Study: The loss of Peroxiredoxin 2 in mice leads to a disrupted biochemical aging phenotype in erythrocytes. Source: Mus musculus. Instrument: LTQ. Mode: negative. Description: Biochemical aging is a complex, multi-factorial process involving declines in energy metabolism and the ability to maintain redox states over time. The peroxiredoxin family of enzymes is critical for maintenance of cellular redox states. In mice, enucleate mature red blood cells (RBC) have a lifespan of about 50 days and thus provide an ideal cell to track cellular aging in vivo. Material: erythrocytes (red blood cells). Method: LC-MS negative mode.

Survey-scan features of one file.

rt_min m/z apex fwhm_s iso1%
6.25 366.3 2.7e3 3 -
6.25 742.5 2.4e3 4 -
6.25 597.2 2.3e3 4 -
6.25 766.2 2.1e3 2 -
6.26 460.4 5.6e3 3 -
6.26 626.2 4.9e3 4 -
6.26 856.0 4.3e3 5 -
6.26 867.2 4.0e3 2 -
6.26 724.4 3.9e3 2 -
6.26 395.3 3.7e3 7 -
6.26 306.4 3.6e3 2 -
6.26 535.0 3.3e3 4 -
6.26 457.0 3.3e3 4 -
6.26 878.6 3.3e3 4 -
6.26 674.5 3.2e3 3 -
6.26 882.5 2.4e3 2 -
6.26 612.9 2.0e3 2 -
6.27 425.2 7.6e3 2 -
6.27 302.7 6.2e3 3 -
6.27 245.1 5.0e3 12 -
6.27 236.2 4.6e3 8 -
6.27 677.7 4.3e3 10 -
6.27 810.6 4.2e3 6 -
6.27 361.3 3.3e3 2 -
6.27 918.1 2.6e3 2 -
6.27 638.7 2.6e3 2 -
6.27 954.8 1.8e3 4 -
6.27 147.1 1.3e4 45 -
6.27 883.6 6.5e3 3 -
6.27 506.7 6.2e3 2 -
6.27 776.8 4.7e3 4 -
6.27 476.3 3.4e3 2 -
6.27 837.5 1.6e3 3 -
6.28 542.1 1.4e4 2 -
6.28 300.5 9.6e3 5 -
6.28 392.7 6.5e3 6 -
6.28 625.8 5.9e3 3 -
6.28 494.6 4.3e3 2 -
6.28 378.8 3.8e3 3 -
6.28 370.3 3.1e3 2 -
6.28 651.8 2.1e3 4 -
6.29 556.0 7.9e3 2 -
6.29 356.1 5.0e3 5 -
6.29 224.2 3.3e3 10 -
6.29 842.2 2.0e3 3 -
6.29 640.0 2.0e3 3 -
6.29 613.2 1.6e3 3 -
6.29 338.5 8.1e3 16 -
6.29 344.1 5.3e3 6 -
6.29 380.4 3.8e3 2 -
6.29 353.5 3.2e3 6 -
6.29 323.3 2.3e3 5 -
6.29 472.2 1.9e3 4 -
6.30 251.1 9.8e3 10 -
6.30 375.0 5.8e3 2 -
6.30 401.6 4.2e3 2 -
6.30 416.3 2.0e3 5 -
6.30 486.4 1.5e3 2 -
6.31 440.8 7.2e3 6 -
6.31 142.3 5.6e3 16 -
6.31 264.8 4.1e3 3 -
6.31 308.2 2.5e3 4 -
6.31 480.8 2.5e3 4 -
6.31 485.4 2.4e3 2 -
6.31 513.8 2.2e3 3 52
6.31 453.4 2.1e3 4 -
6.31 498.8 2.0e3 2 -
6.31 455.8 1.8e3 2 -
6.31 504.7 1.8e3 2 -
6.31 466.9 1.7e3 3 -
6.31 418.7 5.4e3 3 -
6.31 226.2 5.3e3 11 -
6.31 484.5 4.6e3 4 -
6.31 378.6 4.3e3 4 -
6.31 266.5 4.2e3 3 -
6.31 432.3 3.1e3 5 -
6.31 471.3 2.9e3 3 -
6.31 362.1 2.6e3 6 -
6.31 420.1 2.5e3 2 -
6.31 481.8 2.4e3 5 -
6.32 219.3 1.5e4 5 -
6.32 372.5 1.4e4 6 -
6.32 424.6 3.9e3 3 -
6.32 564.6 3.1e3 3 25
6.32 479.6 2.9e3 9 -
6.32 350.3 2.7e3 3 -
6.32 444.6 2.5e3 2 -
6.32 584.2 2.4e3 2 -
6.32 347.6 2.3e3 2 -
6.32 489.7 2.0e3 5 -
6.32 389.6 1.9e3 3 -
6.32 406.0 1.9e3 5 -
6.33 144.2 1.6e4 15 -
6.33 400.6 1.2e4 7 -
6.33 370.9 5.6e3 7 -
6.33 438.6 5.0e3 2 -
6.33 222.2 4.9e3 8 -
6.33 402.8 4.6e3 4 -
6.33 308.5 4.2e3 3 -
6.33 268.4 4.0e3 7 -
